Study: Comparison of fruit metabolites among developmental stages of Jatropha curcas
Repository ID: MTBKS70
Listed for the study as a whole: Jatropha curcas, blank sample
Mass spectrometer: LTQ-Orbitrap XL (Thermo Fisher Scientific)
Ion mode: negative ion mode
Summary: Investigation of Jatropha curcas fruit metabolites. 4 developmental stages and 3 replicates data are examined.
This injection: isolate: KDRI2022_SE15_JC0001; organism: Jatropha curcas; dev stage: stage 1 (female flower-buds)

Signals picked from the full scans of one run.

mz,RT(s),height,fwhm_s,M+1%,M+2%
803.202,1108,1.5e7,10,38,9
447.150,1108,1.8e6,11,19,-
337.092,1110,2.2e7,10,18,1
675.192,1110,6.9e6,8,29,5
163.040,1110,3.2e6,7,8,-
649.067,1111,5.7e6,15,25,5
1153.260,1115,3.0e6,10,59,21
305.077,1116,9.4e6,8,15,1
609.145,1116,1.5e6,10,26,-
431.119,1118,1.8e6,9,18,-
387.165,1120,2.2e6,10,17,-
404.149,1123,2.7e6,17,15,4
398.109,1125,9.8e6,12,18,1
635.087,1125,6.0e6,10,25,4
352.103,1125,4.7e6,12,13,-
633.072,1125,3.5e6,9,30,-
399.093,1127,3.8e6,9,18,1
1165.084,1130,2.4e6,13,51,18
305.077,1132,8.9e6,8,15,1
885.219,1133,1.6e6,6,41,10
579.134,1135,3.2e7,11,28,5
1159.276,1135,2.7e6,8,54,19
615.111,1135,1.5e6,10,30,30
595.155,1135,1.4e6,10,28,5
869.213,1138,1.4e7,8,42,10
579.148,1140,2.5e7,8,34,5
289.071,1140,2.3e7,10,15,1
335.077,1141,1.8e7,13,18,1
1109.094,1141,5.0e6,10,54,17
638.180,1141,2.5e6,11,31,6
509.040,1141,2.0e6,11,21,58
325.048,1141,1.9e6,10,15,28
725.207,1145,8.7e6,8,36,8
784.238,1148,2.4e6,15,34,7
367.103,1148,2.1e6,10,16,-
871.265,1150,5.7e7,8,46,13
481.134,1150,4.8e7,11,24,3
435.129,1150,3.2e7,11,23,2
1307.402,1150,5.3e6,7,71,23
471.106,1150,4.4e6,11,19,29
803.239,1150,4.4e6,8,39,9
655.098,1150,3.1e6,11,27,56
907.241,1150,1.8e6,8,39,23
498.124,1150,1.3e6,8,20,-
137.024,1150,1.3e6,11,7,-
1071.224,1154,2.2e6,6,52,16
635.087,1156,3.1e7,8,31,6
671.064,1156,1.9e6,8,30,25
951.072,1162,1.0e8,15,46,15
1427.112,1162,7.8e6,9,145,-
951.574,1164,5.7e6,10,23,2
987.049,1164,1.5e6,15,44,26
475.032,1166,5.3e6,13,48,-
1030.084,1171,2.6e6,10,97,-
1109.093,1172,4.5e7,11,53,15
1109.596,1172,4.3e6,8,28,3
1038.081,1172,1.5e6,10,95,-
967.067,1174,1.1e7,11,39,10
554.043,1174,7.5e6,18,55,-
483.030,1176,1.7e6,11,42,-
635.087,1177,8.0e6,11,27,5
433.207,1177,1.4e6,8,21,-
1127.105,1182,6.4e6,12,49,15
563.048,1182,1.4e6,12,53,-
183.030,1187,8.2e6,5,-,-
481.134,1187,1.6e6,8,22,-
655.150,1189,7.7e6,8,29,5
701.156,1189,3.2e6,8,29,5
1219.298,1190,2.4e6,6,58,22
367.066,1192,3.1e6,8,14,-
184.033,1192,2.6e6,11,3,-
563.139,1193,4.9e7,11,28,5
1127.286,1193,1.2e7,6,48,13
1013.255,1195,1.3e6,9,47,17
769.197,1197,1.7e6,8,43,10
723.191,1197,1.3e6,8,39,7
603.134,1199,2.2e7,9,30,5
1133.092,1199,2.0e7,9,48,15
449.108,1199,9.5e6,18,22,2
566.043,1199,1.7e6,9,46,-
685.160,1202,4.7e6,8,27,6
639.155,1202,3.1e6,8,31,7
625.139,1204,3.4e6,8,27,6
671.145,1204,1.8e6,8,30,5
335.077,1204,1.3e6,8,15,-
1291.114,1206,1.5e6,10,58,23
475.032,1208,2.5e6,17,42,-
645.054,1208,1.9e6,9,51,-
951.072,1209,1.2e7,23,39,10
969.083,1209,9.2e6,18,39,12
609.144,1217,1.1e7,9,28,5
655.150,1217,5.3e6,9,26,5
553.035,1220,5.2e6,11,47,-
1107.078,1220,2.9e6,11,49,-
562.040,1222,7.4e6,11,52,-
1125.089,1222,7.1e6,9,44,15
831.088,1222,1.5e6,11,39,10
773.083,1226,3.0e6,12,32,8
1104.087,1226,2.7e6,26,-,-
439.181,1229,1.1e7,8,17,2
